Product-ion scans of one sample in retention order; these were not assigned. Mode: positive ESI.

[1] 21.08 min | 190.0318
# m/z (Th);Relative
70.9950;1000
93.0709;110
120.0390;247
154.0869;143

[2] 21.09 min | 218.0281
# m/z (Th);Relative
58.9956;122
70.9956;110
77.0342;209
86.0016;323
98.9865;248
139.1457;42
157.0482;66
218.0251;1000

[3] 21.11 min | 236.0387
# m/z (Th);Relative
98.9872;115
162.0382;36
190.0295;133
218.0250;1000
218.1768;26
219.0255;23

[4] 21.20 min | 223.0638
# m/z (Th);Relative
55.0555;41
61.0179;67
106.0643;114
118.9969;24
119.0831;41
124.1224;47
178.0252;26
179.0303;84
189.0161;153
204.1835;162
207.0314;1000

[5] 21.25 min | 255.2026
# m/z (Th);Relative
59.0469;63
69.0719;307
69.1035;26
81.0665;236
93.0679;66
95.0823;207
113.0597;198
121.0946;101
123.1173;1000
127.0734;169
159.1091;39
161.1361;238
175.1447;49
180.1765;39
181.1107;69
191.0859;281
201.1657;147
222.1148;30
237.9672;377

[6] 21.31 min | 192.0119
# m/z (Th);Relative
60.0730;47
97.0982;294
136.0179;170
145.0939;113
164.0142;144
192.0131;1000

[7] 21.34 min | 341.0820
# m/z (Th);Relative
105.0680;110
132.0435;96
135.9988;269
158.0656;75
160.0430;1000
161.0427;275
162.0411;609
162.1217;52
162.8042;46
178.0303;41
180.0479;104
182.0473;137
186.0537;215
186.2139;32
187.0632;88
188.0560;148
190.0255;160
192.0238;109
223.9978;54
228.0322;51
294.9840;43
309.0485;33

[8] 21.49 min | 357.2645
# m/z (Th);Relative
97.0576;64
114.0378;152
121.0938;72
123.0775;176
133.1111;44
139.1101;49
151.0600;39
151.1090;1000
152.9276;24
153.0929;244
167.9303;40
169.1142;379
214.0388;46
216.1298;69
227.1401;96
293.0036;79

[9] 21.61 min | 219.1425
# m/z (Th);Relative
80.0174;280
105.0749;440
140.9980;792
145.0969;191
158.1134;235
160.0844;233
186.0992;589
190.0983;536
201.1270;1000

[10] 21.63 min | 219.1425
# m/z (Th);Relative
77.0374;180
95.0858;178
109.0973;140
131.0838;32
140.9940;136
158.1048;45
159.0063;191
160.0869;339
173.1334;1000
186.1144;44
189.1111;169
201.9605;40

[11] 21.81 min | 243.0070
# m/z (Th);Relative
70.9955;922
95.0844;49
154.0051;38
155.0109;58
197.9861;64
223.9922;957
224.1969;21
224.9958;1000
225.1069;23
225.9923;125
227.7813;56

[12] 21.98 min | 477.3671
# m/z (Th);Relative
161.1306;114
204.0573;150
233.0466;373
248.8770;34
250.1787;1000
250.7145;28
251.2685;45

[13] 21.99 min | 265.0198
# m/z (Th);Relative
57.0685;119
70.9960;332
72.0401;37
93.0762;24
109.0960;82
120.0585;64
121.0999;86
123.1201;312
189.0199;34
223.9913;1000

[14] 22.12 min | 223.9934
# m/z (Th);Relative
59.0512;165
67.0570;156
70.9944;1000
85.0653;66
109.0199;81
131.0851;76
154.0099;22
196.9760;198
223.9902;53

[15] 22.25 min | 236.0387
# m/z (Th);Relative
70.9932;140
98.9923;147
218.0229;1000
218.1978;45

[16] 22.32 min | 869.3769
# m/z (Th);Relative
81.0324;150
81.0681;114
98.9834;1000
99.0426;214
109.0225;162
173.0210;557
243.0220;295
261.0563;281
262.9467;29
285.2347;194
335.0724;216
355.2356;188
357.1952;64
641.9379;44
724.7302;45

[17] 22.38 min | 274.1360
# m/z (Th);Relative
72.0810;316
170.9673;114
201.0432;1000
201.1954;32
202.0180;47
203.1161;42
203.1769;84
274.1337;268

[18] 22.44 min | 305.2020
# m/z (Th);Relative
79.0566;305
102.0902;550
103.0781;167
105.0704;1000
105.8966;111
135.1149;340
218.1093;100

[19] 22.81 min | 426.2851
# m/z (Th);Relative
73.0261;180
80.0489;340
84.0431;370
123.1178;172
126.0517;914
126.0988;78
135.1155;471
138.0359;91
144.0752;282
149.1315;1000
163.1465;270
205.1860;156
206.8313;59
315.2323;391
403.2626;64
408.3697;142

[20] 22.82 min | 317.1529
# m/z (Th);Relative
57.0681;1000
79.0606;362
105.0738;83
111.9506;41
147.1164;211
150.1552;35
205.0287;199
206.0722;52

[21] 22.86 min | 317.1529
# m/z (Th);Relative
57.0771;1000
71.0833;515
126.9422;239
149.0965;897
173.0094;95
187.0192;44
205.1675;111
285.1303;82

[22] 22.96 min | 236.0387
# m/z (Th);Relative
99.0281;201
120.9124;146
190.0365;571
204.0096;1000
208.0425;418
217.1419;127
218.0304;89
218.0607;331
218.2382;303

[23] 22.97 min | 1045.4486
# m/z (Th);Relative
67.0530;205
69.0724;230
81.0308;348
81.0697;91
83.0876;179
85.0271;90
95.0810;137
98.9840;581
99.0450;107
109.0276;1000
111.1088;169
127.0350;126
155.0064;104
163.0563;117
165.0543;169
173.0176;536
243.2262;124
261.0362;491
299.2614;594
335.0747;165
369.2656;996
387.2687;125

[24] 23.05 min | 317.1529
# m/z (Th);Relative
57.0687;1000
135.1032;349
149.1010;269
175.1347;169
205.0303;679

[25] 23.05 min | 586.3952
# m/z (Th);Relative
57.0741;127
84.0462;861
96.0879;106
114.0476;28
125.0981;73
126.0537;1000
135.1149;145
137.0977;228
141.0895;175
144.0660;163
153.0549;220
173.1339;151
179.1352;169
204.0792;325
247.2279;108
307.3163;275

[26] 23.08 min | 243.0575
# m/z (Th);Relative
81.0691;251
97.1000;228
100.0220;1000
125.9963;170
144.0454;760
213.1591;102
215.0898;102

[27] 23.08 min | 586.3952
# m/z (Th);Relative
57.0663;54
84.0442;541
93.0637;184
97.0338;22
99.0394;144
125.0025;56
126.0550;1000
127.1222;26
133.0924;114
138.0531;512
163.1420;188
175.1493;101
179.1824;147
186.0642;162
187.0652;76
204.0842;22
219.2092;101
247.1364;81
422.1511;53

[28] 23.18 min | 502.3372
# m/z (Th);Relative
84.0440;393
84.0984;35
121.1036;150
125.0906;281
126.0511;1000
138.0471;105
144.0635;115
175.1449;102
204.0836;110
215.1264;58

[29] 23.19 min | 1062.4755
# m/z (Th);Relative
55.0542;74
98.9828;1000
103.0760;82
109.0272;337
127.0362;57
155.0071;526
173.0166;438
261.0445;155
261.8370;54
299.2426;190
335.0666;121
369.2637;416

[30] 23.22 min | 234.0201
# m/z (Th);Relative
53.0358;150
58.9918;37
128.1670;136
148.0121;51
152.0202;62
153.0048;175
172.0339;141
206.0205;73
206.7546;73
232.0013;57
234.0188;1000

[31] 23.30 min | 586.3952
# m/z (Th);Relative
57.0688;65
71.0917;47
81.0361;68
84.0414;96
95.0842;60
97.0266;124
97.1055;86
105.0668;26
125.0186;83
126.0544;421
138.0546;1000
144.0648;94
148.1160;30
163.1469;154
167.1386;101
168.0652;239
173.1357;68
179.1786;67
191.1409;75
204.0809;85
231.1055;36
300.0068;91

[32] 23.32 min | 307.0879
# m/z (Th);Relative
89.0053;499
114.0359;1000
263.0603;325
288.9916;156

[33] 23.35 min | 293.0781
# m/z (Th);Relative
93.0322;313
101.0214;59
109.0311;115
114.0362;1000
120.0073;21
180.0497;27
251.0389;147
264.8792;39

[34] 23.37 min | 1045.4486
# m/z (Th);Relative
57.0378;39
57.0764;40
67.0529;64
69.0317;170
95.0853;171
97.0988;46
98.9852;860
109.0236;205
123.0409;69
127.0361;473
137.1130;74
145.0442;205
155.0119;413
173.0140;46
207.0126;241
261.0361;977
299.2540;1000
335.0795;430
335.9606;128
352.2653;135
369.2565;908
467.2418;142

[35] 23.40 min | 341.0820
# m/z (Th);Relative
70.0617;84
70.9976;98
81.0645;97
97.0825;98
100.0296;155
114.0608;60
117.0383;41
130.0234;52
135.1119;235
142.0667;273
144.0638;67
160.0444;736
161.0453;221
162.0383;1000
182.0412;138
186.0600;256
187.0573;66
188.0566;295
190.0260;212
191.0324;66
192.0260;314
341.0787;125

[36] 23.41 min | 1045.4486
# m/z (Th);Relative
57.0668;62
81.0310;252
85.1037;225
95.0835;105
98.9840;1000
99.0433;23
109.0260;929
123.1169;63
127.1187;56
145.0529;60
155.0118;82
163.0572;221
169.1542;85
173.0301;35
243.0227;59
261.0352;535
271.0154;31
299.2556;275
369.2680;497
387.2662;76
412.3401;35
701.9594;33

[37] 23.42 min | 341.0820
# m/z (Th);Relative
62.9999;27
72.9921;85
88.0207;52
97.0619;47
100.0234;68
109.0973;164
116.0309;105
143.0678;71
144.0644;137
160.0427;1000
160.9341;29
161.0444;253
162.0376;340
181.0445;74
182.0421;64
186.0546;200
188.0592;209
190.0290;98
192.0287;187
222.0355;35
261.1047;38

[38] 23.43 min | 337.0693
# m/z (Th);Relative
70.0615;229
73.0135;140
114.0404;702
126.0493;102
160.0484;370
178.0309;740
186.0542;280
190.0274;34
219.0600;1000
236.0147;239
258.0865;169
263.1628;339
290.8269;47
291.0575;162
297.8989;45
302.9316;95
334.0081;65

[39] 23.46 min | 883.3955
# m/z (Th);Relative
69.0710;55
81.0341;190
98.9839;1000
109.0269;506
127.0452;96
155.0025;104
163.0558;201
173.0210;341
206.9964;123
243.0231;33
243.2155;41
261.0334;582
262.3233;39
299.2542;405
335.0755;93
369.2645;244
387.2796;238
501.4458;43
740.5649;28
805.5319;23

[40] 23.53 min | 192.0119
# m/z (Th);Relative
78.0329;355
136.0263;468
164.0136;1000

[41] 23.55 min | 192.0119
# m/z (Th);Relative
58.9986;291
70.9947;117
136.0225;336
164.0159;588
192.0140;1000

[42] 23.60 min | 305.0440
# m/z (Th);Relative
114.0362;1000
259.0522;31
263.1617;328
305.0404;839

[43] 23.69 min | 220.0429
# m/z (Th);Relative
58.9941;174
128.0512;117
128.0993;17
133.0430;40
148.1665;18
186.0505;106
218.2101;32
220.0448;1000

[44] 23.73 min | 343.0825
# m/z (Th);Relative
98.0593;65
105.0501;126
110.0916;128
114.0477;80
115.0344;50
116.0344;24
117.0684;71
144.0650;100
158.0688;21
160.0384;150
162.0425;1000
162.2064;80
163.0489;138
186.0552;30
190.0313;22
190.0660;77
196.0492;100
225.9901;64
238.1568;33
240.2346;204
240.7522;30
324.8745;66

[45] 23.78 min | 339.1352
# m/z (Th);Relative
134.0102;21
142.0679;99
160.0430;1000
178.0233;22
180.0482;101
186.0579;260
190.0320;157

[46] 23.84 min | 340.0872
# m/z (Th);Relative
70.9973;38
73.0101;70
91.0532;28
96.0831;46
100.0210;33
128.0427;29
132.0461;23
142.0716;84
143.0663;31
160.0424;1000
161.0443;223
176.0482;58
176.0834;48
180.0512;30
186.0569;173
187.0573;90
190.0299;84
191.0315;68
309.0659;21
340.0821;65

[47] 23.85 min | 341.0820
# m/z (Th);Relative
90.0158;122
114.0361;297
120.0405;138
134.0419;95
135.0105;53
142.0724;142
144.0597;261
158.0576;175
160.0453;824
161.0422;427
162.0383;1000
173.0445;107
180.0302;144
186.0545;452
187.9582;67
188.0527;178
190.0284;109
191.0197;94
192.0265;127
222.0481;201
237.1384;141
341.0822;212

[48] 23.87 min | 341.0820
# m/z (Th);Relative
75.0055;21
82.0674;80
92.0345;76
136.0005;209
142.0888;136
142.1375;23
143.0657;59
160.0419;666
161.0437;145
162.0435;1000
178.0224;63
180.0422;76
182.0507;54
186.0541;334
186.1199;59
187.0627;215
188.0509;38
192.0241;110
222.0370;46

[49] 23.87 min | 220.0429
# m/z (Th);Relative
107.0939;21
131.0481;50
173.0444;276
174.0258;96
186.0556;367
218.0162;69
220.0430;1000

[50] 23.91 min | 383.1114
# m/z (Th);Relative
99.0405;339
147.0468;49
172.0437;47
202.8109;146
219.0578;1000
253.0924;359

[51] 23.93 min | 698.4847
# m/z (Th);Relative
61.0300;80
84.0388;217
109.0960;134
126.0544;1000
138.0549;455
144.0649;266
145.1019;276
204.0850;271
205.1598;266
213.1623;233
244.0715;246
327.3713;217
372.3951;41

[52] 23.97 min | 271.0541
# m/z (Th);Relative
83.0826;110
118.0377;150
120.0426;90
177.0072;187
197.1758;162
221.9703;61
229.0456;221
230.1923;42
243.7415;32
253.0379;177
271.0569;1000

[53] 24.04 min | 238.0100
# m/z (Th);Relative
79.0550;131
85.0085;1000
86.9930;82
119.0184;107
121.0964;342
220.0205;237
220.1279;21

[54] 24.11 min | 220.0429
# m/z (Th);Relative
91.0515;243
145.0986;32
160.1168;151
220.0450;1000

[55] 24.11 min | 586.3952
# m/z (Th);Relative
57.0712;147
67.0561;161
79.0563;98
81.0342;56
81.0676;61
84.0443;655
89.0621;40
95.0846;42
98.0530;56
126.0546;1000
127.0350;69
133.1011;108
138.0558;111
145.0961;176
156.1089;52
168.0685;189
171.1246;34
186.0751;83
204.0790;100
204.2035;31
206.0902;71
261.2242;77

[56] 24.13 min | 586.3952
# m/z (Th);Relative
53.0378;84
56.0520;260
69.0660;192
84.0436;1000
95.0863;219
117.0708;44
126.0527;997
128.9878;36
138.0541;331
144.0685;307
163.1403;32
193.0902;23
194.9762;105
204.0821;302
230.1414;53
238.0110;50
271.2350;31
455.2133;56
523.2055;50
542.9425;33

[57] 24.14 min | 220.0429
# m/z (Th);Relative
106.3329;71
133.0502;1000

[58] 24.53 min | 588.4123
# m/z (Th);Relative
51.0225;47
84.0448;519
97.0969;77
105.0698;87
109.0988;63
119.0754;55
126.0558;1000
138.0568;439
144.0663;146
147.1125;135
161.1373;73
164.1491;132
164.1900;24
173.0842;28
174.0523;105
175.1445;61
186.0809;95
204.0799;83
259.2359;74
293.8924;42
369.0866;31
494.2605;63

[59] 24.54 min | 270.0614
# m/z (Th);Relative
74.0281;69
75.0255;1000
86.0576;141
86.0947;237
89.0388;149
103.0135;59
122.0523;144
123.1124;100
160.0680;55
165.1208;140
171.0524;53
209.1215;70
222.0614;189
223.9976;142
226.1078;43
251.9877;381

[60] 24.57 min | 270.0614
# m/z (Th);Relative
75.0247;564
89.0434;78
105.0692;181
133.0096;119
137.0047;775
178.0291;333
198.0685;368
204.0458;119
215.1454;103
217.1950;48
224.0156;122
251.9904;1000
252.1312;82

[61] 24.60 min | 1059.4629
# m/z (Th);Relative
80.9713;32
81.0386;81
81.0676;218
85.0301;127
85.0979;36
98.9857;1000
99.0440;652
109.0271;440
109.0976;271
110.0310;54
127.0330;70
155.0066;121
163.0427;96
173.0221;780
183.0559;49
210.0711;122
261.0336;256
313.2862;212
317.0561;72
335.0754;243
383.2768;383
481.2508;70

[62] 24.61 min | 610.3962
# m/z (Th);Relative
53.0361;359
70.0375;281
79.0602;736
87.0459;1000
123.1093;245
138.0571;369
161.1382;774
219.1255;278
219.1701;82
223.1576;163
242.0664;326
244.0846;963
257.0557;282
407.3069;409

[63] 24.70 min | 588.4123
# m/z (Th);Relative
57.0709;90
71.0824;200
81.0295;113
81.0646;71
84.0437;103
105.0669;47
109.1072;71
126.0544;1000
126.8263;89
138.0560;688
145.1030;42
168.0640;93
186.0749;131
202.1048;169
204.0832;273
210.1426;112
210.1848;31
261.2596;182
317.3930;54
515.3373;30
552.2469;46

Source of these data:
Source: Streptomyces sp.
Acquired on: 6530A Q-TOF LC/MS
Run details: latitude and longitude as deposited: 18.06 N, 89.48 W
Study: Mexican Actinobacterial Isolates
Accession: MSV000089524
